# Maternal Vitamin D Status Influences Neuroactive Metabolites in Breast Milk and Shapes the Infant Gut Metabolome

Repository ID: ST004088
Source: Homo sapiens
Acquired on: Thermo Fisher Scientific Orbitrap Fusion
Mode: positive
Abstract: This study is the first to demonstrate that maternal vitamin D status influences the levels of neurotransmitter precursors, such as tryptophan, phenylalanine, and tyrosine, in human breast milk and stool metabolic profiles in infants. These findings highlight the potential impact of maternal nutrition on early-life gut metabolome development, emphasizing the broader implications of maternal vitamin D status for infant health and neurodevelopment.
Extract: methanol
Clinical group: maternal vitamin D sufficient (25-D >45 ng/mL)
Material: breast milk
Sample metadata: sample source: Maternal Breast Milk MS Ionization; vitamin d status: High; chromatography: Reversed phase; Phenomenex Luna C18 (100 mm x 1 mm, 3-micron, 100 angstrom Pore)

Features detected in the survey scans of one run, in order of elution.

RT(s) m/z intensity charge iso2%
1720 147.065 4.4e4 - -
1720 371.333 3.0e4 1 -
1720 545.423 2.4e4 - -
1720 452.394 1.3e4 - -
1720 641.478 1.2e4 - -
1720 354.337 1.4e4 - -
1720 174.076 1.3e4 - -
1721 147.065 3.4e4 - -
1721 371.295 1.4e4 - -
1721 435.368 1.3e4 1 -
1721 465.394 3.7e4 - -
1721 457.350 3.1e4 - -
1721 491.370 1.4e4 - -
1721 501.376 1.4e4 - -
1721 125.090 1.4e4 - -
1721 641.571 1.3e4 - -
1722 149.023 1.6e4 - -
1723 147.065 3.1e4 - -
1723 328.205 1.2e4 - -
1725 413.324 2.5e4 1 -
1725 391.342 2.3e4 - -
1725 523.600 1.7e4 - -
1725 408.368 1.4e4 - -
1725 561.418 1.3e4 1 -
1725 308.689 1.2e4 - -
1725 146.980 9.5e4 - -
1725 147.065 3.5e4 - -
1725 434.301 1.9e4 - -
1725 174.076 1.3e4 - -
1726 277.105 1.4e4 - -
1728 111.020 7.0e4 - -
1729 371.328 4.2e4 - -
1729 146.980 9.7e4 - -
1729 207.124 2.9e4 - -
1730 371.301 2.0e4 - -
1730 371.297 1.6e4 - -
1732 427.361 4.0e4 - -
1732 182.009 2.0e4 - -
1732 486.387 1.2e4 - -
1734 191.164 1.2e4 - -
1735 147.931 5.3e4 - -
1736 146.980 9.4e4 - -
1736 371.329 4.0e4 - -
1736 526.446 1.3e4 - -
1736 466.397 1.3e4 - -
1737 524.373 1.2e4 - -
1740 202.078 1.8e4 - -
1740 371.301 1.7e4 - -
1741 146.980 1.0e5 - -
1741 531.408 1.5e4 - -
1741 641.571 1.5e4 - -
1741 466.397 1.3e4 - -
1741 550.628 6.1e4 - -
1741 616.467 1.5e4 - -
1742 371.329 3.2e4 - -
1742 544.410 1.2e4 - -
1743 328.701 1.2e4 - -
1744 114.091 4.0e4 - -
1746 434.301 2.0e4 - -
1747 146.980 9.0e4 - -
1749 146.980 1.0e5 - -
1749 129.055 3.7e4 - -
1750 147.931 5.2e4 - -
1750 147.065 2.9e4 1 -
1751 111.020 6.9e4 - -
1751 371.326 2.3e4 - -
1751 434.301 1.9e4 - -
1752 371.299 1.8e4 1 -
1753 434.300 1.9e4 - -
1755 371.329 3.4e4 - -
1755 525.288 1.2e4 1 -
1757 605.426 1.4e4 - -
1759 146.980 1.0e5 - -
1760 427.361 4.4e4 1 -
1760 543.408 3.0e4 - -
1760 147.065 2.9e4 - -
1760 434.301 2.8e4 - -
1760 371.326 2.7e4 - -
1760 473.384 2.7e4 - -
1760 439.320 2.0e4 1 -
1760 618.483 1.5e4 - -
1760 503.431 1.3e4 - -
1760 371.101 1.3e4 - -
1760 615.465 3.4e4 - -
1761 371.298 1.7e4 - -
1761 486.387 1.2e4 - -
1762 146.980 9.3e4 - -
1765 371.301 2.1e4 - -
1768 146.980 8.8e4 - -
1770 129.055 3.7e4 - -
1770 587.412 1.2e4 1 -
1770 485.384 5.2e4 1 -
1770 603.492 5.2e4 - -
1770 434.301 4.1e4 - -
1770 617.480 3.5e4 1 -
1770 615.465 3.3e4 1 -
1770 604.485 3.3e4 1 -
1770 533.387 3.2e4 1 -
1770 459.386 2.6e4 - -
1770 547.439 2.2e4 1 -
